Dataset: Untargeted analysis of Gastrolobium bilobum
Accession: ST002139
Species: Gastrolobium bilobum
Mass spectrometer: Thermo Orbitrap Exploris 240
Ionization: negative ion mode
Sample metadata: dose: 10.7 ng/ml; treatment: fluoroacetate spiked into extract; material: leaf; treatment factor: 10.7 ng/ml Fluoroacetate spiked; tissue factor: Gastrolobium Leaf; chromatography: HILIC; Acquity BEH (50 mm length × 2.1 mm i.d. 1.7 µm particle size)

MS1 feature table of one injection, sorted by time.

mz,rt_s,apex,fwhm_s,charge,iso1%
263.0413,14,6.5e4,1,-,-
220.0550,14,6.3e4,1,-,-
397.2255,14,5.8e4,1,-,-
440.2405,14,5.1e4,1,-,-
277.1445,15,2.2e5,1,-,-
327.1812,15,1.6e5,1,-,-
310.1637,15,1.0e5,1,-,-
272.9343,15,9.7e4,1,-,-
306.1348,15,7.5e4,1,-,-
85.0295,15,7.4e4,1,-,-
171.8316,15,5.2e4,2,-,-
162.0197,15,5.2e4,1,-,-
197.8898,15,4.9e4,3,-,-
213.0153,15,4.6e4,1,-,-
613.3063,15,4.6e4,1,-,-
323.1824,15,4.2e5,1,1,15
336.9193,15,2.9e5,1,-,-
272.1867,15,2.6e5,1,1,13
167.0019,15,2.5e5,1,-,-
338.9163,15,2.3e5,1,-,-
313.1658,15,1.7e5,1,-,-
166.8968,15,1.6e5,1,-,-
159.1026,15,1.5e5,1,-,-
296.1636,15,1.3e5,1,-,-
229.9523,15,9.7e4,1,-,-
290.0630,15,2.6e5,1,-,-
200.9496,15,9.1e4,1,-,-
259.8162,15,8.7e4,3,-,-
183.0662,15,6.8e4,2,-,-
318.2033,15,6.5e4,1,-,-
153.0193,15,6.1e4,1,-,-
224.9088,15,5.4e4,3,-,-
253.1082,15,5.0e4,1,-,-
237.1118,15,4.8e4,1,-,-
347.1349,15,5.3e5,1,1,15
300.9215,15,3.8e5,1,-,-
255.8222,15,2.0e5,3,-,-
291.1561,15,1.5e5,1,-,-
304.1035,15,1.1e5,1,-,-
210.8474,15,9.7e4,1,-,-
233.9363,15,7.9e4,2,-,-
353.2155,15,6.6e4,1,-,-
196.0251,15,6.2e4,1,-,-
339.2000,15,4.2e5,1,1,21
224.8035,15,3.8e5,1,-,-
208.8501,15,3.7e5,1,-,-
206.8524,15,3.0e5,1,-,-
316.7391,15,2.9e5,1,-,-
226.8013,15,2.4e5,1,-,-
297.1706,15,2.3e5,1,-,-
117.0418,15,1.8e5,1,-,-
290.0883,15,1.2e5,1,-,-
318.7375,15,1.2e5,1,-,-
410.1619,15,7.3e4,1,-,-
409.2228,15,7.0e4,1,-,-
328.0620,15,6.3e4,1,-,-
197.8079,15,3.7e5,3,-,-
195.8109,15,3.4e5,3,-,-
241.1070,15,2.4e5,1,-,-
330.0412,15,1.7e5,1,-,-
127.1128,15,1.6e5,1,-,-
345.1918,15,1.6e5,1,-,-
227.1290,15,1.6e5,2,-,-
273.0434,15,1.5e5,1,-,-
314.0465,15,1.1e5,1,-,-
381.1920,15,9.7e4,1,-,-
258.0957,15,8.9e4,1,-,-
180.9813,15,6.8e4,1,-,-
285.0596,15,5.0e4,1,-,-
225.1132,15,4.1e5,1,1,14
329.2333,15,3.2e5,1,1,22
213.9638,15,2.8e5,1,-,-
273.1708,15,2.2e5,1,-,-
199.8050,15,2.0e5,3,-,-
240.1606,15,1.6e5,1,-,-
468.0773,15,1.4e5,1,-,-
365.1951,15,1.3e5,1,-,-
443.1378,15,1.3e5,1,-,-
271.0010,15,1.2e5,1,-,-
191.0562,15,1.1e5,1,-,-
272.9989,15,8.8e4,1,-,-
286.0512,15,7.6e4,1,-,-
179.0714,15,7.4e4,1,-,-
433.1087,15,7.2e4,1,-,-
153.8686,15,6.7e4,3,-,-
381.1685,15,6.0e4,1,-,-
297.1531,16,4.5e5,1,1,20
457.2055,16,4.3e5,1,-,-
214.1449,16,3.8e5,1,-,-
283.1104,16,2.7e5,1,-,-
168.9635,16,2.5e5,1,-,-
285.1344,16,1.7e5,1,-,-
426.1354,16,1.4e5,1,-,-
353.1605,16,1.1e5,1,-,-
367.1760,16,9.6e4,1,-,-
226.1450,16,8.5e4,1,-,-
271.0822,16,7.4e4,1,-,-
504.0541,16,6.6e4,1,-,-
239.0926,16,6.5e4,1,-,-
470.0742,16,5.9e4,1,-,-
484.1395,16,5.9e4,1,-,-
238.0722,16,5.8e4,1,-,-
506.0511,16,5.4e4,1,-,-
189.0769,16,4.2e5,1,-,-
361.2233,16,2.8e5,1,1,31
301.1656,16,2.8e5,1,-,-
315.1815,16,2.8e5,1,-,-
177.0404,16,2.1e5,1,-,-
275.1499,16,2.0e5,1,-,-
364.1616,16,1.2e5,1,-,-
196.9760,16,1.2e5,1,-,-
386.1931,16,1.1e5,1,-,-
341.2695,16,9.6e4,1,-,-
327.1611,16,8.8e4,1,-,-
199.0613,16,7.7e4,2,-,-
143.0350,16,7.0e4,1,-,-
383.2061,16,6.3e4,1,-,-
289.1656,16,5.2e4,1,-,-
283.1553,16,5.1e4,1,-,-
270.0202,16,2.4e5,1,-,-
339.1452,16,2.2e5,1,-,-
319.2313,16,1.7e5,1,-,-
371.1710,16,1.6e5,1,-,-
195.0663,16,1.5e5,1,-,-
239.1289,16,1.4e5,1,-,-
68.0016,16,1.2e5,2,-,-
271.1551,16,1.1e5,1,-,-
327.1451,16,9.8e4,1,-,-
357.1918,16,7.7e4,1,-,-
299.0773,16,7.4e4,1,-,-
288.1086,16,4.7e4,1,-,-
397.1845,16,4.7e5,1,-,-
287.0225,16,4.4e5,1,1,11
305.2156,16,4.4e5,1,-,-
272.0753,16,3.1e5,1,-,-
179.0350,16,3.0e5,1,-,-
465.2890,16,2.8e5,1,-,-
143.1077,16,2.6e5,1,-,-
308.0920,16,1.9e5,1,-,-
276.9935,16,1.7e5,1,-,-
304.0126,16,1.7e5,1,-,-
351.0874,16,1.6e5,1,-,-
311.1138,16,1.6e5,1,-,-
241.1445,16,1.5e5,2,-,-
125.0972,16,1.5e5,1,-,-
257.1393,16,1.5e5,1,-,-
223.0741,16,1.4e5,1,-,-
328.0256,16,1.1e5,1,-,-
299.1137,16,8.3e4,1,-,-
271.0590,16,8.3e4,1,-,-
154.9986,16,7.8e4,1,-,-
313.1293,16,5.7e4,1,-,-
427.2337,16,5.2e4,2,-,-
314.0130,16,5.6e5,1,1,13
235.9968,16,5.5e5,1,-,-
237.9938,16,2.5e5,1,-,-
117.0192,16,2.4e5,1,-,-
438.1771,16,2.3e5,1,-,-
213.1133,16,2.2e5,1,-,-
297.0980,16,1.7e5,1,-,-
165.0191,16,1.7e5,1,-,-
221.0820,16,1.4e5,1,-,-
99.0088,16,1.4e5,1,-,-
273.1345,16,1.2e5,1,-,-
225.0769,16,1.1e5,1,-,-
213.0769,16,8.1e4,3,-,-
283.1187,16,7.4e4,1,-,-
231.1603,16,6.4e4,1,-,-
172.0614,16,6.0e4,1,-,-
257.1029,16,5.3e4,2,-,-
186.1136,16,5.1e5,1,1,20
196.0615,16,4.8e5,1,-,-
291.1053,16,4.4e5,1,-,-
137.0245,16,4.4e5,0,-,-
251.9795,16,3.8e5,1,-,-
169.0143,16,3.7e5,1,-,-
243.1238,16,3.5e5,1,-,-
199.0976,16,1.8e5,1,-,-
129.0922,16,1.7e5,1,-,-
293.1024,16,1.7e5,1,-,-
227.0553,16,1.3e5,2,-,-
201.0768,16,1.1e5,1,-,-
229.1081,16,1.1e5,1,-,-
115.0037,16,8.5e4,1,-,-
241.0715,16,7.8e4,1,-,-
229.0717,16,6.6e4,1,-,-
159.0663,17,4.4e5,1,-,-
301.1342,17,3.9e5,1,-,-
211.1339,17,3.5e5,1,-,-
401.0587,17,2.5e5,1,-,-
323.1160,17,2.3e5,1,-,-
197.0820,17,1.9e5,1,-,-
283.0823,17,1.5e5,1,-,-
196.0252,17,1.3e5,1,-,-
419.1184,17,1.2e5,1,-,-
195.0300,17,8.3e4,1,-,-
374.1454,17,7.7e4,1,-,-
184.9842,17,5.6e4,4,-,-
382.1290,17,5.0e5,1,-,-
294.0468,17,4.6e5,1,-,-
